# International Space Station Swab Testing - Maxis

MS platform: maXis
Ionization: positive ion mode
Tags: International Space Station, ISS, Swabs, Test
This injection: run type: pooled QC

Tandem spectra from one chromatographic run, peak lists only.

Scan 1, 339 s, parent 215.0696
{"ms2": [[184.1115, 100], [212.1065, 96], [185.1145, 14], [213.1073, 13], [121.0161, 8], [103.0060, 8], [156.0820, 5], [196.1149, 5], [162.0918, 3], [105.0347, 3], [212.0760, 3], [84.9959, 2], [97.9906, 2], [212.1429, 2]]}

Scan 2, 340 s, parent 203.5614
{"ms2": [[184.1118, 100], [156.0816, 12], [84.9975, 7], [185.1125, 7], [103.0062, 5], [84.9600, 4], [167.0716, 4]]}

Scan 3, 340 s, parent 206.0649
{"ms2": [[184.1114, 100], [185.1124, 18], [103.0070, 10], [183.1029, 5], [84.9618, 5], [149.0126, 5], [156.0774, 4], [56.9699, 4]]}

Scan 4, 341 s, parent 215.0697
{"ms2": [[212.1060, 100], [184.1116, 98], [213.1076, 16], [185.1151, 13], [103.0068, 9], [156.0793, 7], [84.9962, 7], [105.0344, 6], [131.9283, 5], [168.0800, 5], [196.1111, 4], [90.9043, 4], [121.0150, 3], [84.9606, 3]]}

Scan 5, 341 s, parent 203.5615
{"ms2": [[184.1124, 100], [103.0041, 15], [156.0795, 10], [167.0749, 7], [182.0959, 7], [196.1149, 7], [84.9618, 7], [185.1175, 7], [105.0331, 6]]}

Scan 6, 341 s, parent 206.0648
{"ms2": [[184.1115, 100], [185.1160, 12], [84.9978, 8], [204.0641, 7], [169.0843, 5]]}

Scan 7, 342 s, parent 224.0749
{"ms2": [[184.1121, 100], [212.1052, 85], [105.0351, 18], [185.1134, 17], [130.9983, 17], [213.1105, 16], [156.0823, 13], [98.9747, 12], [71.9505, 12], [116.0030, 11], [72.9268, 11]]}

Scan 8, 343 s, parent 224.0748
{"ms2": [[184.1109, 100], [212.1083, 81], [213.1122, 19], [113.9630, 17], [197.0132, 17], [105.0334, 15], [84.9958, 14], [194.9672, 14], [197.0845, 13], [168.0807, 13], [169.0894, 12]]}

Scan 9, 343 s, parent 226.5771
{"ms2": [[212.1050, 100], [184.1130, 69], [97.9913, 30], [213.1082, 20], [98.9854, 19], [185.1131, 19], [197.0125, 13], [116.0002, 12], [84.9974, 12]]}

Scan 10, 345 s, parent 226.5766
{"ms2": [[212.1051, 100], [184.1122, 92], [95.0844, 40], [212.0812, 24], [213.1102, 22], [131.0005, 20], [179.0067, 20], [183.1021, 20], [84.9596, 20]]}

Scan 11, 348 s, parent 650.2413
{"ms2": [[337.1037, 100], [336.1199, 33], [338.1081, 17], [339.1127, 3], [338.6764, 2]]}

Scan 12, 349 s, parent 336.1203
{"ms2": [[336.1186, 100], [308.0902, 18], [197.0110, 7], [131.0024, 4], [320.9055, 4]]}

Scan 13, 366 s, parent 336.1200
{"ms2": [[336.1186, 100], [160.9890, 21], [149.0617, 21], [204.9665, 20]]}

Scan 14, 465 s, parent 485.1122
{"ms2": [[485.1107, 100], [80.9490, 9], [310.7568, 5]]}

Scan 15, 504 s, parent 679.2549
{"ms2": [[365.1356, 100], [337.1031, 40], [366.1398, 17], [338.1060, 8], [622.0233, 6], [244.8453, 6], [82.9441, 5]]}

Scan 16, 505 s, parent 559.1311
{"ms2": [[559.1315, 100], [301.0605, 5], [357.0663, 4], [300.0613, 4], [356.0683, 4], [225.0603, 3], [299.0633, 3], [358.0685, 2], [283.0467, 2], [193.0849, 2], [287.0034, 2], [224.0645, 1], [223.0587, 1]]}

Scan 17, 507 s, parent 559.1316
{"ms2": [[559.1294, 100], [357.0707, 13], [225.0590, 7], [301.0605, 6], [223.0639, 4], [224.0636, 4], [283.0503, 3], [227.0401, 3], [267.0074, 3], [286.0144, 3], [372.0988, 3]]}

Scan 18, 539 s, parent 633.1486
{"ms2": [[633.1514, 100], [357.0673, 15], [223.0623, 7], [299.0616, 7], [355.0660, 6], [356.0680, 5], [361.0252, 5], [224.0638, 4], [287.0051, 4], [358.0700, 4], [285.0087, 3], [301.0584, 3], [267.0005, 3], [359.0238, 2]]}

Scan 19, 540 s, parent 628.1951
{"ms2": [[355.0684, 100], [223.0630, 56], [299.0607, 41], [285.0096, 36], [356.0689, 34], [371.0980, 22], [225.0425, 21], [357.0662, 18], [359.0281, 18], [281.0492, 14], [266.9981, 12], [167.0549, 11], [341.0204, 10], [286.0094, 10]]}

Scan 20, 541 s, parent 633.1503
{"ms2": [[633.1504, 100], [357.0655, 13], [355.0684, 6], [356.0735, 6], [223.0637, 6], [360.0289, 4], [286.0086, 4], [301.0589, 4], [224.0659, 3], [358.0659, 3], [361.0243, 3], [287.0096, 3], [285.0071, 3], [373.0992, 3]]}

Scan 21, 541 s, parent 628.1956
{"ms2": [[355.0691, 100], [223.0627, 46], [299.0612, 43], [285.0098, 38], [356.0696, 37], [359.0263, 25], [357.0668, 23], [371.1012, 21], [281.0492, 16], [225.0433, 15], [266.9978, 11], [300.0604, 11], [429.0897, 10], [224.0635, 10]]}

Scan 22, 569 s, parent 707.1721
{"ms2": [[707.1703, 100], [356.0712, 9], [357.0738, 8], [355.0707, 7], [301.0584, 6], [361.0288, 6], [360.0319, 6], [223.0631, 5], [268.9924, 4], [372.1039, 3], [431.0791, 3], [365.1276, 3], [286.0089, 3], [358.0677, 3]]}

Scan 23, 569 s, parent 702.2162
{"ms2": [[355.0694, 100], [223.0638, 42], [356.0700, 37], [299.0612, 37], [359.0283, 34], [285.0082, 25], [371.0987, 20], [429.0878, 18], [357.0658, 18], [225.0429, 18], [341.0198, 14], [281.0499, 13], [266.9988, 12], [361.0276, 10]]}

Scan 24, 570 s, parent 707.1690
{"ms2": [[707.1689, 100], [357.0671, 12], [356.0720, 9], [223.0654, 8], [355.0682, 8], [299.0623, 6], [431.0858, 6], [361.0244, 6], [301.0606, 5], [360.0297, 4], [225.0576, 4], [285.0110, 4], [373.0934, 4], [287.0060, 3]]}

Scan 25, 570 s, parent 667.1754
{"ms2": [[359.0256, 100], [341.0175, 45], [360.0277, 44], [149.0435, 30], [355.0703, 30], [429.0878, 26], [361.0257, 23], [225.0414, 22], [285.0083, 22], [167.0553, 22], [299.0614, 21], [430.0917, 20], [239.0941, 19], [221.0850, 16]]}

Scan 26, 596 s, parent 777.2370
{"ms2": [[355.0690, 100], [359.0283, 34], [299.0606, 34], [371.1007, 34], [356.0722, 31], [223.0636, 29], [429.0895, 22], [357.0667, 21], [285.0093, 20], [341.0141, 15], [281.0497, 12], [300.0608, 12], [297.0812, 11], [372.1012, 10]]}

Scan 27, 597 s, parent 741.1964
{"ms2": [[299.0601, 100], [281.0505, 48], [359.0291, 46], [149.0441, 42], [300.0609, 31], [239.0928, 28], [415.0378, 24], [355.0636, 24], [225.0428, 18], [429.0897, 18], [360.0293, 17], [167.0539, 15], [301.0593, 14], [221.0844, 13]]}

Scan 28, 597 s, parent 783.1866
{"ms2": [[781.1865, 100], [783.1865, 75], [357.0683, 6], [355.0709, 6], [358.0668, 4], [356.0712, 4], [373.0956, 4], [359.0572, 4], [301.0538, 3], [287.0043, 2], [225.0407, 2], [361.0273, 2], [300.0660, 2], [184.8875, 2]]}

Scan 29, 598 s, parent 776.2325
{"ms2": [[355.0691, 100], [299.0609, 50], [359.0285, 40], [223.0629, 36], [356.0704, 33], [371.1009, 30], [285.0092, 23], [357.0687, 22], [429.0875, 20], [281.0505, 19], [300.0628, 13], [360.0291, 11], [341.0191, 11], [225.0439, 10]]}

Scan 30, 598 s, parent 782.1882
{"ms2": [[782.1921, 100], [355.0678, 18], [357.0715, 17], [356.0696, 14], [358.0704, 14], [359.0624, 12], [359.0248, 11], [225.0551, 11], [301.0593, 10], [373.1003, 9], [431.0875, 9], [361.0290, 9], [285.0099, 8], [372.1030, 8]]}
